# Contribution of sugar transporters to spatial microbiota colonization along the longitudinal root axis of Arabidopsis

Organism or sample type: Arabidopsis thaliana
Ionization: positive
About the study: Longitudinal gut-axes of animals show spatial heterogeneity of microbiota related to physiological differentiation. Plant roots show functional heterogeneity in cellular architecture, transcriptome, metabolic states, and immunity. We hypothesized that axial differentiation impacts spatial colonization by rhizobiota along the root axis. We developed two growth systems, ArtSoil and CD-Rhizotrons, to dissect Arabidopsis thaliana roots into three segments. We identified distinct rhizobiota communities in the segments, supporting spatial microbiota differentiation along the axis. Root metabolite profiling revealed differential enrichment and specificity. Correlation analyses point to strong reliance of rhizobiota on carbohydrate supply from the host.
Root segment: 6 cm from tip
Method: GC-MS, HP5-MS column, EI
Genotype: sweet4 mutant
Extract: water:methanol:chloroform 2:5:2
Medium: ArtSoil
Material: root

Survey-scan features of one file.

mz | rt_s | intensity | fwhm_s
117.0 | 655 | 9.1e3 | 2
265.1 | 655 | 7.9e3 | 2
72.1 | 655 | 5.9e3 | 2
306.1 | 655 | 4.1e3 | 2
143.0 | 655 | 4.1e3 | 2
319.1 | 655 | 4.0e3 | 2
192.0 | 655 | 3.9e3 | 2
266.0 | 655 | 2.8e3 | 2
135.0 | 655 | 2.5e3 | 2
305.1 | 655 | 2.5e3 | 2
163.0 | 655 | 2.0e3 | 2
119.0 | 655 | 1.8e3 | 4
193.0 | 655 | 1.4e3 | 3
335.1 | 656 | 1.1e4 | 2
307.1 | 656 | 8.6e3 | 2
217.0 | 656 | 8.2e3 | 2
171.0 | 656 | 6.8e3 | 2
263.1 | 656 | 6.7e3 | 2
221.0 | 656 | 4.4e3 | 4
203.0 | 656 | 2.0e3 | 2
115.0 | 656 | 1.9e3 | 4
84.0 | 657 | 3.8e3 | 2
209.0 | 657 | 1.5e3 | 2
129.0 | 657 | 3.2e3 | 4
243.0 | 658 | 1.9e3 | 1
81.0 | 659 | 1.5e3 | 4
99.1 | 659 | 3.6e3 | 3
97.1 | 660 | 5.0e3 | 3
95.0 | 660 | 1.6e3 | 2
123.1 | 660 | 2.3e3 | 3
109.0 | 660 | 1.7e3 | 3
200.1 | 661 | 2.0e3 | 2
88.0 | 661 | 2.8e3 | 2
100.1 | 661 | 9.3e3 | 2
86.0 | 661 | 2.7e3 | 4
145.0 | 661 | 2.2e3 | 2
89.0 | 661 | 2.0e3 | 3
161.1 | 662 | 8.4e3 | 2
103.0 | 662 | 7.9e3 | 2
101.0 | 662 | 6.8e3 | 2
128.1 | 662 | 6.5e3 | 2
146.0 | 662 | 3.1e3 | 2
243.1 | 662 | 9.6e3 | 1
115.0 | 662 | 8.5e3 | 2
111.0 | 662 | 3.2e3 | 2
102.0 | 662 | 2.2e3 | 3
83.0 | 662 | 1.8e3 | 4
201.0 | 662 | 1.5e3 | 2
129.0 | 662 | 2.4e3 | 3
143.0 | 662 | 2.3e3 | 2
141.0 | 662 | 2.2e3 | 1
172.0 | 662 | 1.6e3 | 2
114.0 | 663 | 1.4e3 | 3
227.1 | 663 | 1.8e3 | 3
221.0 | 664 | 2.6e3 | 2
341.0 | 664 | 1.4e3 | 2
281.0 | 666 | 1.4e3 | 3
89.0 | 666 | 2.2e3 | 2
113.1 | 666 | 8.3e3 | 2
121.1 | 666 | 6.1e3 | 2
214.1 | 666 | 6.1e3 | 2
95.1 | 666 | 5.7e3 | 2
87.0 | 666 | 5.1e3 | 2
116.0 | 666 | 4.5e3 | 2
67.0 | 666 | 3.0e3 | 2
171.1 | 666 | 2.3e3 | 2
108.0 | 666 | 1.3e3 | 3
229.1 | 667 | 1.2e4 | 2
109.1 | 667 | 1.2e4 | 2
72.0 | 667 | 8.3e3 | 2
132.0 | 667 | 7.4e3 | 2
201.1 | 667 | 7.0e3 | 2
70.0 | 667 | 6.7e3 | 2
71.0 | 667 | 4.9e3 | 2
185.0 | 667 | 4.3e3 | 2
61.0 | 667 | 3.9e3 | 2
115.0 | 667 | 3.5e3 | 2
101.0 | 667 | 3.3e3 | 2
172.0 | 667 | 3.3e3 | 2
137.0 | 667 | 3.3e3 | 2
110.0 | 667 | 3.0e3 | 2
82.1 | 667 | 2.8e3 | 2
93.0 | 667 | 2.5e3 | 2
228.1 | 667 | 2.0e3 | 2
105.0 | 667 | 2.0e3 | 3
227.1 | 667 | 1.8e3 | 2
88.0 | 667 | 1.4e3 | 2
199.0 | 667 | 1.4e3 | 2
138.0 | 667 | 1.4e3 | 2
96.1 | 667 | 9.7e3 | 2
173.1 | 667 | 6.7e3 | 2
81.0 | 667 | 2.8e3 | 2
146.1 | 667 | 2.6e3 | 3
124.1 | 667 | 1.4e3 | 2
208.0 | 667 | 3.2e3 | 2
244.1 | 668 | 1.5e3 | 2
191.1 | 668 | 9.0e3 | 2
174.1 | 669 | 7.1e3 | 2
142.1 | 669 | 2.4e3 | 2
175.0 | 669 | 1.8e3 | 2
